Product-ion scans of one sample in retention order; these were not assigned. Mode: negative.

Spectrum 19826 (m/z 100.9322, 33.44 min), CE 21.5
ms2 = [(50.0723, 21), (100.9322, 999)]

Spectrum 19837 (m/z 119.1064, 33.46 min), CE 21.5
ms2 = [(61.9868, 999), (66.9992, 217), (100.9247, 296)]

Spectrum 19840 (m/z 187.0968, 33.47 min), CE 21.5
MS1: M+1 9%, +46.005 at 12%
ms2 = [(59.0123, 21), (99.9242, 44), (115.9193, 27), (125.0959, 549), (126.0992, 47), (142.8970, 103), (143.8977, 122), (158.8918, 161), (159.8929, 181), (169.0860, 27), (187.0968, 999)]

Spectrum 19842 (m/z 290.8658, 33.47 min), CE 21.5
ms2 = [(164.8879, 102), (258.8758, 999)]

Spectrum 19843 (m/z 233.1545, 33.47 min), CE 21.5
ms2 = [(83.0488, 15), (112.9843, 115), (116.9200, 12), (137.0033, 17), (138.9988, 318), (142.9357, 10), (157.8839, 60), (158.8829, 26), (158.8924, 53), (158.9304, 13), (159.0655, 39), (159.8932, 62), (176.9417, 20), (188.9418, 51), (200.8659, 46), (200.9393, 246), (201.8659, 15), (201.9403, 257), (233.1524, 999)]

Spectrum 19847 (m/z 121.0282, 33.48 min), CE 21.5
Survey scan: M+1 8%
ms2 = [(70.4471, 152), (94.0283, 44), (95.2058, 20), (97.4962, 20), (112.1862, 19), (118.3080, 23), (121.0281, 999)]

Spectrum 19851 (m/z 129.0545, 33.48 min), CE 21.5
ms2 = [(52.9773, 156), (59.9961, 132), (61.9869, 211), (70.8799, 590), (70.8841, 319), (85.0278, 999), (101.0228, 356), (129.0542, 250)]

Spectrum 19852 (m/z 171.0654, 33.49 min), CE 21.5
ms2 = [(68.9941, 121), (74.9603, 269), (76.9560, 408), (83.0487, 77), (102.9555, 132), (104.0688, 44), (109.0644, 93), (112.9842, 999), (117.0072, 72), (127.0751, 735), (171.0654, 356)]

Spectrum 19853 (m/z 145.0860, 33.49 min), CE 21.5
ms2 = [(54.0548, 35), (77.9388, 36), (83.0487, 320), (99.0800, 205), (100.9323, 419), (101.0594, 491), (115.9193, 999), (116.9193, 142), (116.9268, 90), (136.9933, 39), (145.0860, 292)]

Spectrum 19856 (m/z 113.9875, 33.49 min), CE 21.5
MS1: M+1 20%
ms2 = [(57.0330, 55), (59.0486, 47), (68.9942, 999), (69.9976, 951), (113.9875, 195)]

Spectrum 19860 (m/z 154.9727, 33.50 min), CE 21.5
ms2 = [(58.9899, 101), (60.9856, 288), (68.9942, 207), (101.0368, 32), (111.0439, 32), (112.9842, 999)]

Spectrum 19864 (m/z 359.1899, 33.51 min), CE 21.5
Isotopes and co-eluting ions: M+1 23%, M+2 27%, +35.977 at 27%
ms2 = [(69.9524, 187), (69.9565, 999), (112.9842, 339), (207.1687, 121), (233.1651, 336), (295.1807, 174)]

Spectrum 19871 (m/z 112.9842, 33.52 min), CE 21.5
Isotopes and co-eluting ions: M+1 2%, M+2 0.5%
ms2 = [(68.9942, 999), (112.9842, 89)]

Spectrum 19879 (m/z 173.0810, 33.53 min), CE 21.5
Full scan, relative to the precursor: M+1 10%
ms2 = [(52.0630, 19), (54.0288, 20), (59.0123, 77), (76.9574, 29), (78.9531, 39), (111.0801, 619), (112.9842, 109), (127.1117, 34), (129.0539, 51), (129.0911, 26), (129.8785, 36), (149.1603, 21), (155.8857, 39), (156.8928, 22), (173.0810, 999)]

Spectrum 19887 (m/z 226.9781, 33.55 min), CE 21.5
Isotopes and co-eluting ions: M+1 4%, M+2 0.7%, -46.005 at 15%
ms2 = [(68.9942, 79), (112.9842, 999)]

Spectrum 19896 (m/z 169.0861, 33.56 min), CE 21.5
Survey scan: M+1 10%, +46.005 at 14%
ms2 = [(70.0908, 215), (70.0950, 63), (71.0487, 99), (97.0646, 85), (125.0598, 106), (125.0959, 999), (169.0859, 391)]

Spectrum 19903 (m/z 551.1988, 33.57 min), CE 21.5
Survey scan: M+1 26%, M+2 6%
ms2 = [(68.9942, 107), (112.9842, 999)]

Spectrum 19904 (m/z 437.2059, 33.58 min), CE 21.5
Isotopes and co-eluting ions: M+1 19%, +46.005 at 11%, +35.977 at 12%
ms2 = [(68.9943, 103), (112.9842, 999)]

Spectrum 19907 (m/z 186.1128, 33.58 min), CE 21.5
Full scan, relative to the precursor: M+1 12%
ms2 = [(112.9841, 23), (125.0959, 651), (142.1228, 32), (142.8969, 151), (158.8918, 188), (169.0862, 28), (186.1127, 999)]

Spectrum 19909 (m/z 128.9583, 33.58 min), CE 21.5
ms2 = [(69.8795, 707), (85.0279, 999), (101.0229, 308)]

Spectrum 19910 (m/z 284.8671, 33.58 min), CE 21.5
ms2 = [(112.9841, 103), (158.8892, 97), (252.8769, 999), (284.8671, 31)]

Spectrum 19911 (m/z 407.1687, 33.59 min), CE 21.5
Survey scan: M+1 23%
ms2 = [(68.9943, 69), (69.0233, 690), (112.9842, 999)]

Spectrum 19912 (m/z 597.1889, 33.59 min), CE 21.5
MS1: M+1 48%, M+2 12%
ms2 = [(100.9323, 152), (112.9840, 146), (115.9194, 409), (158.9744, 999), (584.1572, 33)]

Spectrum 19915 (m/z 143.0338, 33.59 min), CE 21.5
ms2 = [(61.9865, 677), (66.9302, 548), (99.0437, 999), (113.9249, 820), (139.8601, 481), (143.0333, 557)]

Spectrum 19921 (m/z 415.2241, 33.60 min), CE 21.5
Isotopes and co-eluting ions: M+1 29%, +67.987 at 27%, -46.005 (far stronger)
ms2 = [(53.3515, 80), (57.5110, 65), (59.4450, 60), (69.4512, 999), (84.7419, 59), (97.2663, 106), (112.9834, 85), (137.7118, 64), (150.4233, 59), (183.0295, 60), (185.8818, 74)]

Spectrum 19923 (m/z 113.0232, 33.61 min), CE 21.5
ms2 = [(68.9942, 999)]

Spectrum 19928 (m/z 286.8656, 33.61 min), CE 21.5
ms2 = [(70.9577, 85), (70.9619, 67), (92.9265, 40), (112.9843, 152), (160.8876, 92), (254.8754, 999), (286.8647, 44)]

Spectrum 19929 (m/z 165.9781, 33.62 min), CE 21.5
ms2 = [(71.0568, 57), (71.0609, 29), (122.0592, 31), (131.1684, 16), (165.9781, 999)]

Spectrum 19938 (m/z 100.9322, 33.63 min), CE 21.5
ms2 = [(84.0967, 27), (85.8711, 24), (100.9322, 999)]

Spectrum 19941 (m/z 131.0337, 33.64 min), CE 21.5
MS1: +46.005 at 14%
ms2 = [(69.0330, 140), (85.0643, 427), (85.8694, 116), (87.0437, 999), (113.9249, 265), (131.0338, 528)]

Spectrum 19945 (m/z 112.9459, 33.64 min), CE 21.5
ms2 = [(68.9942, 999)]

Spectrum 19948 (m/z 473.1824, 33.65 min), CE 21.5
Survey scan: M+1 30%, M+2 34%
ms2 = [(54.0661, 33), (68.9943, 74), (112.9843, 999), (160.0229, 39), (163.9663, 35), (392.4364, 42)]

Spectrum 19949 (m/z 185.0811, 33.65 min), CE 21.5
ms2 = [(97.0645, 51), (100.0040, 32), (109.0462, 36), (113.0584, 41), (123.0802, 57), (124.1656, 35), (125.0957, 193), (140.8986, 658), (141.0909, 590), (147.8261, 32), (156.8938, 999), (185.0812, 471)]

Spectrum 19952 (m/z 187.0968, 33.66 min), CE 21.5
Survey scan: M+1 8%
ms2 = [(59.0124, 23), (99.9242, 41), (115.9192, 17), (116.9272, 27), (125.0959, 500), (126.0992, 33), (142.8971, 90), (143.0703, 18), (143.8977, 110), (158.8920, 155), (159.8929, 193), (169.0860, 22), (187.0969, 999)]

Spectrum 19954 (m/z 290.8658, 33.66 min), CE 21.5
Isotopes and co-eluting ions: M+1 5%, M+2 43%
ms2 = [(164.8881, 139), (258.8758, 999)]

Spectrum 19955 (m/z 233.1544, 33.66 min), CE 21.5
ms2 = [(68.9946, 8), (77.0655, 8), (83.0487, 21), (97.0647, 10), (100.9251, 13), (112.9843, 89), (124.0914, 10), (138.9988, 274), (157.8842, 61), (158.8829, 13), (158.8919, 64), (159.0651, 29), (159.8929, 71), (175.8884, 11), (176.9411, 19), (188.9416, 59), (189.9462, 9), (200.8658, 33), (200.9393, 204), (201.8639, 16), (201.9403, 214), (233.1525, 999)]

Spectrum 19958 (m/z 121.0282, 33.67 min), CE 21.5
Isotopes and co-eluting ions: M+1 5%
ms2 = [(63.0234, 18), (64.0964, 18), (78.0079, 18), (94.0284, 50), (121.0282, 999)]

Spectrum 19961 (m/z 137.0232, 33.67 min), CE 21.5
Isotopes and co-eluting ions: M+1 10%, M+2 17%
ms2 = [(93.0331, 995), (93.0440, 178), (94.0363, 106), (108.0203, 255), (137.0231, 999)]

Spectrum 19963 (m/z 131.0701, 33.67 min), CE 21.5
ms2 = [(59.0122, 154), (64.0533, 132), (85.0644, 614), (87.0437, 999), (113.9250, 448), (117.0851, 138), (131.0702, 743)]

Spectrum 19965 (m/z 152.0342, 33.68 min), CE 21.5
ms2 = [(64.0626, 26), (73.9791, 26), (78.9575, 27), (79.0703, 27), (81.0328, 26), (108.0442, 73), (109.0280, 52), (109.0645, 28), (117.8596, 24), (122.0359, 52), (152.0342, 999)]

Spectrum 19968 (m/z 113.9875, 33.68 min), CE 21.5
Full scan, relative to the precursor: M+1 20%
ms2 = [(59.0486, 42), (68.9942, 999), (69.9976, 830), (113.9877, 152)]

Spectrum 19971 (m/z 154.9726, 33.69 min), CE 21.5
ms2 = [(58.9899, 106), (60.9856, 252), (68.9942, 174), (112.9842, 999)]

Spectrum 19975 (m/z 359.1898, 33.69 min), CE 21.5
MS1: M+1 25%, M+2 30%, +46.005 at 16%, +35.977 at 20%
ms2 = [(70.8771, 999), (80.0512, 203), (94.0497, 203), (112.9845, 311), (233.1657, 971), (240.7765, 216), (247.7400, 228), (267.2278, 199), (295.1821, 569)]

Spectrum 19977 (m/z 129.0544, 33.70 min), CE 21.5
ms2 = [(61.9868, 174), (69.9526, 243), (69.9567, 999), (76.9308, 118), (85.0281, 744), (99.9896, 115), (101.0232, 188), (129.0544, 215)]

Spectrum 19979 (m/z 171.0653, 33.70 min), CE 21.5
ms2 = [(68.9943, 130), (69.9926, 360), (69.9967, 145), (74.9605, 312), (76.9561, 510), (77.8850, 50), (83.0482, 57), (102.9557, 73), (109.0646, 89), (111.0803, 70), (112.9843, 999), (117.0075, 56), (127.0752, 868), (127.1114, 92), (171.0655, 475)]

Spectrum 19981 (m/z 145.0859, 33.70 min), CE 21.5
ms2 = [(78.9008, 37), (83.0487, 393), (99.0799, 180), (100.9322, 476), (101.0593, 361), (101.9321, 45), (115.9194, 999), (116.9194, 134), (145.0859, 306)]

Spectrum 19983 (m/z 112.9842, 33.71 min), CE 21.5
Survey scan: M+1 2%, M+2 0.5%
ms2 = [(68.9942, 999), (112.9842, 90)]

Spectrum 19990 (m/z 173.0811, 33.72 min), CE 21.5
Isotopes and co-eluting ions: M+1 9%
ms2 = [(59.0123, 55), (61.9868, 24), (75.0069, 31), (76.9575, 37), (78.9531, 54), (83.0489, 18), (85.0643, 21), (86.9461, 21), (87.0437, 19), (89.0228, 29), (103.1118, 17), (111.0801, 549), (112.9842, 118), (113.0999, 19), (121.0132, 21), (127.1118, 38), (129.0542, 45), (129.0910, 58), (129.8779, 23), (155.8855, 40), (156.8940, 38), (173.0811, 999)]

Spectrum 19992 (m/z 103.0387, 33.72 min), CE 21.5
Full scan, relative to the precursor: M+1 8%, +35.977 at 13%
ms2 = [(57.0331, 999), (59.0487, 227), (63.9494, 41), (67.0543, 40), (103.0387, 311)]

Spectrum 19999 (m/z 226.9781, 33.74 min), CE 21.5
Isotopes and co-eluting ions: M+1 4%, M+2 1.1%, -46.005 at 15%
ms2 = [(68.9942, 78), (112.9842, 999)]

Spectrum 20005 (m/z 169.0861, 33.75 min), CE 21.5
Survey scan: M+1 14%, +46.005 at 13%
ms2 = [(71.0488, 64), (83.0487, 39), (97.0641, 33), (123.0807, 43), (125.0592, 89), (125.0958, 999), (169.0862, 478)]

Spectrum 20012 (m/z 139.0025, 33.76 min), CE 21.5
ms2 = [(95.0490, 174), (96.9585, 484), (111.0074, 524), (139.0041, 999)]

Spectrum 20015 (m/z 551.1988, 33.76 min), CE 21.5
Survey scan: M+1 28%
ms2 = [(68.9942, 105), (112.9842, 999)]

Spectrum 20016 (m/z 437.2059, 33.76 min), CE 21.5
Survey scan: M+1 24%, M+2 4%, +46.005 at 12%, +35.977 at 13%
ms2 = [(68.9942, 86), (112.9842, 999)]

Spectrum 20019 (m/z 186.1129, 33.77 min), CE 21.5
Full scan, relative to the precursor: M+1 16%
ms2 = [(69.8792, 64), (112.9838, 26), (125.0959, 627), (142.8967, 135), (143.0703, 33), (158.8919, 236), (169.0855, 21), (186.1126, 999)]

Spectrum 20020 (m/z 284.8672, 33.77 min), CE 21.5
ms2 = [(69.0235, 566), (112.9841, 109), (158.8896, 110), (252.8771, 999), (284.8664, 31)]

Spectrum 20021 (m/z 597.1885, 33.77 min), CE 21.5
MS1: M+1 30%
ms2 = [(100.9321, 161), (112.9843, 203), (115.9195, 471), (158.9744, 999)]

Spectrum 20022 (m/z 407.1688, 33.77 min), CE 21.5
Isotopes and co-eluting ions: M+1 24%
ms2 = [(68.9941, 69), (112.9842, 999), (381.9760, 37)]

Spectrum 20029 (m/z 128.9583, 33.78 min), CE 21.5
ms2 = [(61.9869, 223), (85.0280, 999), (101.0227, 254)]

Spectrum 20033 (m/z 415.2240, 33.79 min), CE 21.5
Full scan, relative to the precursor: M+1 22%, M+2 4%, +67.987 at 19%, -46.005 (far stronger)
ms2 = [(50.4760, 51), (55.8087, 55), (69.4520, 999), (78.2909, 54), (90.6270, 52), (91.2241, 53), (112.3749, 58), (117.7141, 54), (130.5909, 60), (141.2611, 61), (248.3505, 57), (264.3064, 66), (351.4787, 65), (403.4044, 72)]

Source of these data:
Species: Solanum lycopersicum
Mass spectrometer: Thermo Q Exactive Plus Orbitrap
Strain: Moneymaker
Extract: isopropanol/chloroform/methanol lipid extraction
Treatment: hypoxia (48 h waterlogging)
Material: roots
Method: C30 reversed phase, negative mode
Sample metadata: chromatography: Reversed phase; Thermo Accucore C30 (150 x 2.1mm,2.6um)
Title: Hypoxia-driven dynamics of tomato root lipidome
